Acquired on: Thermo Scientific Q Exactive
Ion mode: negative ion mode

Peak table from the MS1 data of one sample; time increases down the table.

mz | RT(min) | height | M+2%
402.133 | 7.13 | 1.0e5 | -
205.072 | 7.13 | 9.8e4 | -
165.038 | 7.16 | 1.5e5 | -
341.109 | 7.17 | 2.2e5 | -
193.035 | 7.18 | 1.6e5 | -
483.133 | 7.18 | 4.6e4 | -
105.046 | 7.18 | 3.6e4 | -
161.045 | 7.19 | 3.4e5 | -
242.052 | 7.19 | 3.3e4 | -
404.105 | 7.19 | 3.1e4 | -
99.009 | 7.20 | 1.8e5 | -
122.025 | 7.20 | 8.7e4 | -
176.817 | 7.23 | 6.8e4 | -
212.093 | 7.24 | 8.0e4 | -
129.019 | 7.25 | 2.7e5 | -
122.025 | 7.25 | 1.1e5 | -
178.815 | 7.25 | 8.7e4 | -
240.081 | 7.25 | 4.7e4 | -
130.938 | 7.26 | 2.9e4 | -
115.940 | 7.28 | 2.8e4 | -
123.947 | 7.29 | 1.3e5 | -
125.945 | 7.29 | 1.1e5 | -
121.032 | 7.31 | 5.1e4 | -
161.885 | 7.32 | 2.8e4 | -
157.872 | 7.33 | 2.2e5 | -
166.014 | 7.33 | 2.1e5 | -
205.867 | 7.33 | 2.8e4 | -
156.998 | 7.34 | 5.6e4 | -
247.843 | 7.37 | 1.5e5 | -
159.030 | 7.37 | 3.4e4 | -
180.957 | 7.37 | 2.9e4 | -
157.871 | 7.38 | 1.3e5 | -
159.869 | 7.38 | 8.8e4 | -
188.939 | 7.38 | 3.0e4 | -
227.794 | 7.41 | 8.7e4 | -
250.818 | 7.41 | 3.1e4 | -
248.819 | 7.41 | 3.1e4 | -
430.390 | 7.41 | 2.9e4 | -
118.005 | 7.45 | 2.9e4 | -
245.845 | 7.46 | 1.5e5 | -
273.992 | 7.46 | 5.1e4 | -
216.830 | 7.47 | 1.4e5 | -
301.217 | 7.47 | 2.9e4 | -
179.038 | 7.48 | 2.4e5 | -
132.965 | 7.48 | 7.2e4 | -
253.005 | 7.48 | 3.7e4 | -
182.009 | 7.48 | 3.1e4 | -
290.023 | 7.49 | 5.4e4 | -
104.007 | 7.49 | 3.2e4 | -
228.049 | 7.50 | 1.7e5 | -
169.850 | 7.50 | 1.4e5 | -
337.063 | 7.50 | 7.5e4 | -
249.840 | 7.50 | 5.8e4 | -
332.034 | 7.50 | 5.6e4 | -
288.120 | 7.50 | 4.7e4 | -
218.828 | 7.50 | 3.4e4 | -
124.905 | 7.51 | 1.5e5 | -
99.028 | 7.51 | 1.3e5 | -
231.023 | 7.51 | 1.0e5 | -
315.081 | 7.51 | 7.6e4 | -
359.045 | 7.51 | 6.3e4 | -
312.172 | 7.51 | 2.9e4 | -
250.031 | 7.52 | 2.3e5 | -
186.104 | 7.52 | 1.6e5 | -
125.854 | 7.52 | 1.1e5 | -
208.020 | 7.52 | 3.4e4 | -
87.045 | 7.54 | 9.2e4 | -
147.043 | 7.54 | 3.3e4 | -
123.858 | 7.55 | 1.5e5 | -
98.056 | 7.57 | 3.8e4 | -
134.866 | 7.58 | 3.1e5 | -
173.057 | 7.58 | 5.3e4 | -
413.170 | 7.58 | 4.7e4 | -
664.117 | 7.58 | 4.2e4 | -
97.994 | 7.58 | 3.6e4 | -
366.990 | 7.58 | 3.3e4 | -
141.070 | 7.58 | 3.3e5 | -
321.087 | 7.58 | 9.5e4 | -
413.123 | 7.58 | 4.4e4 | -
83.049 | 7.59 | 4.7e4 | -
119.077 | 7.59 | 3.3e4 | -
98.056 | 7.59 | 3.0e4 | -
306.248 | 7.60 | 3.6e4 | -
71.014 | 7.61 | 1.4e5 | -
164.042 | 7.61 | 7.9e4 | -
103.025 | 7.62 | 4.0e4 | -
133.063 | 7.63 | 2.2e5 | -
350.040 | 7.63 | 1.2e5 | -
272.089 | 7.63 | 6.8e4 | -
410.062 | 7.63 | 4.8e4 | -
299.202 | 7.63 | 2.9e4 | -
123.858 | 7.64 | 1.2e5 | -
125.855 | 7.64 | 8.9e4 | -
83.001 | 7.64 | 4.6e4 | -
159.011 | 7.64 | 4.5e4 | -
304.061 | 7.64 | 3.3e4 | -
79.957 | 7.65 | 7.9e4 | -
95.952 | 7.65 | 6.5e4 | -
372.022 | 7.65 | 4.2e4 | -
432.043 | 7.66 | 3.9e4 | -
